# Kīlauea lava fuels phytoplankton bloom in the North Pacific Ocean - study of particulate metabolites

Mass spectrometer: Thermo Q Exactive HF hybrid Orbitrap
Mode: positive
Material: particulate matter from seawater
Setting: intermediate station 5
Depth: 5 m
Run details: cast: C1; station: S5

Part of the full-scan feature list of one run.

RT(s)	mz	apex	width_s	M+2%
672	222.609	5.4e4	13	-
672	131.035	3.4e4	3	-
673	103.956	2.1e5	24	-
673	276.913	1.4e5	480	-
673	209.077	7.4e4	14	-
674	111.538	4.1e4	8	-
674	188.563	1.5e5	3	-
674	299.258	6.6e4	7	-
674	197.020	4.6e4	5	-
675	131.035	4.4e4	9	-
675	102.042	5.2e4	11	-
676	143.562	4.8e4	10	-
676	156.991	1.3e5	11	-
676	111.522	4.3e4	2	-
676	123.041	7.0e5	2	-
676	324.843	9.0e4	247	-
676	212.986	3.4e4	64	-
677	111.021	4.0e5	5	-
677	199.988	4.3e5	2	-
677	105.954	9.5e4	5	-
677	102.042	4.0e4	9	-
679	209.987	2.1e5	210	-
679	197.020	5.1e4	17	-
679	452.395	4.3e4	4	-
679	123.041	7.3e5	1	-
679	199.988	4.1e5	2	-
679	188.563	1.4e5	3	-
680	95.050	1.0e5	5	-
681	391.342	9.9e4	4	-
681	114.017	4.1e4	15	-
682	413.324	5.8e4	5	-
682	293.930	4.9e4	108	-
682	199.988	4.3e5	5	-
682	408.368	9.2e4	4	-
682	364.342	6.4e4	5	-
683	369.298	6.4e4	5	-
683	131.035	4.3e4	8	-
684	123.041	8.0e5	4	-
684	222.611	4.2e4	2	-
684	122.536	3.4e4	49	-
685	111.538	3.7e4	4	-
685	123.041	7.3e5	1	-
685	95.050	9.7e4	8	-
685	222.610	5.1e4	6	-
686	102.092	8.8e4	4	-
686	123.041	7.6e5	4	-
686	111.522	4.3e4	14	-
688	199.988	4.3e5	12	-
688	369.125	3.4e4	3	-
689	111.021	3.9e5	3	-
689	124.041	9.5e4	6	-
690	156.991	1.3e5	14	-
690	111.021	4.0e5	3	-
690	331.284	1.3e5	3	-
690	226.146	1.0e5	3	-
690	246.659	1.6e5	3	-
690	313.274	8.8e4	3	-
691	325.880	7.4e4	289	-
691	218.157	4.1e4	9	-
691	415.237	5.1e4	3	-
691	222.611	5.1e4	10	-
691	131.035	3.7e4	2	-
692	222.612	4.4e4	2	-
693	111.021	3.8e5	1	-
693	95.050	9.4e4	2	-
693	449.384	5.6e4	4	-
693	209.077	5.8e4	13	-
694	111.541	2.3e5	139	-
695	124.041	9.6e4	4	-
695	111.021	3.7e5	2	-
695	144.968	3.4e4	150	-
696	188.563	1.2e5	12	-
696	95.050	9.0e4	28	-
696	111.538	4.2e4	4	-
696	103.956	2.1e5	15	-
696	448.291	3.4e4	4	-
697	123.041	7.1e5	6	-
697	197.020	4.9e4	5	-
697	111.522	3.5e4	8	-
698	131.035	4.1e4	4	-
698	199.988	4.2e5	4	-
698	324.326	4.8e4	3	-
698	214.986	4.2e4	1	-
698	111.538	3.8e4	7	-
699	123.041	7.1e5	9	-
699	102.092	1.0e5	13	-
701	197.020	4.5e4	3	-
701	188.563	1.3e5	9	-
701	102.042	4.4e4	7	-
701	102.092	1.0e5	5	-
702	214.986	5.5e4	26	-
702	111.522	3.7e4	9	-
702	111.021	4.1e5	9	-
703	256.263	3.0e5	3	-
703	124.041	8.9e4	6	-
703	103.956	2.1e5	2	-
703	156.991	1.2e5	11	-
703	222.611	5.2e4	6	-
703	284.295	4.2e4	3	-
703	197.020	4.0e4	2	-
704	199.988	4.4e5	4	-
705	448.291	3.8e4	4	-
706	102.092	9.0e4	1	-
707	481.235	7.3e4	6	-
707	251.047	6.0e4	3	-
707	111.538	3.9e4	5	-
707	507.426	4.7e4	5	-
707	131.035	4.5e4	9	-
707	441.242	1.9e5	7	10
708	111.021	4.4e5	4	-
708	199.988	3.9e5	3	-
708	504.311	5.3e4	6	-
708	476.279	3.4e5	6	9
708	459.253	5.5e4	5	-
708	222.611	5.1e4	4	-
708	214.983	3.3e4	61	-
709	124.041	1.0e5	5	-
709	102.092	9.1e4	5	-
709	342.812	5.4e4	224	-
709	90.526	3.1e5	136	-
710	131.035	3.6e4	2	-
710	199.988	4.0e5	2	-
711	209.077	6.0e4	19	-
712	156.991	1.1e5	5	-
712	102.092	8.5e4	1	-
712	358.368	7.1e4	4	-
712	188.563	1.2e5	8	-
712	197.020	4.9e4	20	-
713	111.538	3.6e4	3	-
713	199.988	3.9e5	2	-
713	111.021	4.5e5	6	-
713	131.534	3.6e5	84	-
714	222.612	5.1e4	3	-
714	111.538	3.3e4	4	-
714	124.041	9.1e4	4	-
715	420.332	6.6e5	3	3
715	171.138	3.6e5	3	-
715	403.305	2.5e5	3	-
715	156.991	1.5e5	14	-
715	448.363	6.1e4	3	-
715	409.313	4.7e4	3	-
716	340.321	8.1e4	3	-
717	111.020	4.4e5	2	-
717	199.988	4.0e5	5	-
717	131.534	3.3e5	239	-
717	282.279	2.4e5	3	-
717	291.933	4.3e4	94	-
717	124.041	1.0e5	8	-
718	111.021	4.1e5	4	-
718	102.042	3.8e4	5	-
718	91.030	1.3e5	177	-
719	123.040	7.6e5	20	-
720	95.044	2.7e5	117	-
720	303.884	4.6e4	8	-
720	131.035	4.2e4	13	-
720	111.538	3.5e4	3	-
720	565.468	3.4e4	5	-
720	111.522	3.9e4	1	-
721	111.021	4.0e5	6	-
722	199.988	4.2e5	3	-
722	111.522	4.7e4	2	-
723	535.839	4.7e4	2	-
723	95.546	4.2e4	8	-
723	111.538	3.6e4	2	-
723	188.563	1.2e5	10	-
723	95.050	9.3e4	7	-
724	102.042	3.7e4	3	-
724	102.092	1.0e5	5	-
724	111.522	3.5e4	3	-
725	103.956	2.2e5	4	-
725	199.988	3.8e5	4	-
726	197.020	4.5e4	4	-
726	111.021	3.7e5	8	-
726	131.035	3.4e4	3	-
727	123.041	6.5e5	8	-
727	491.198	3.6e4	3	-
727	486.243	3.4e4	3	-
727	359.315	2.6e5	3	-
727	260.675	2.3e5	3	-
727	240.161	1.3e5	3	-
727	443.268	7.5e4	3	-
727	376.342	3.6e4	3	-
728	91.030	1.3e5	8	-
728	188.563	1.2e5	3	-
728	341.305	1.1e5	3	-
728	267.268	3.6e4	3	-
728	199.988	3.6e5	2	-
728	209.077	7.2e4	14	-
729	102.026	4.2e4	6	-
730	131.035	3.5e4	3	-
730	199.988	3.9e5	2	-
731	102.092	9.4e4	1	-
731	111.522	3.7e4	7	-
731	156.991	1.0e5	10	-
731	181.014	8.7e4	478	-
732	131.035	5.4e4	1	-
733	428.337	5.8e4	4	-
733	354.337	3.3e4	4	-
733	124.041	7.5e4	4	-
734	102.092	8.8e4	4	-
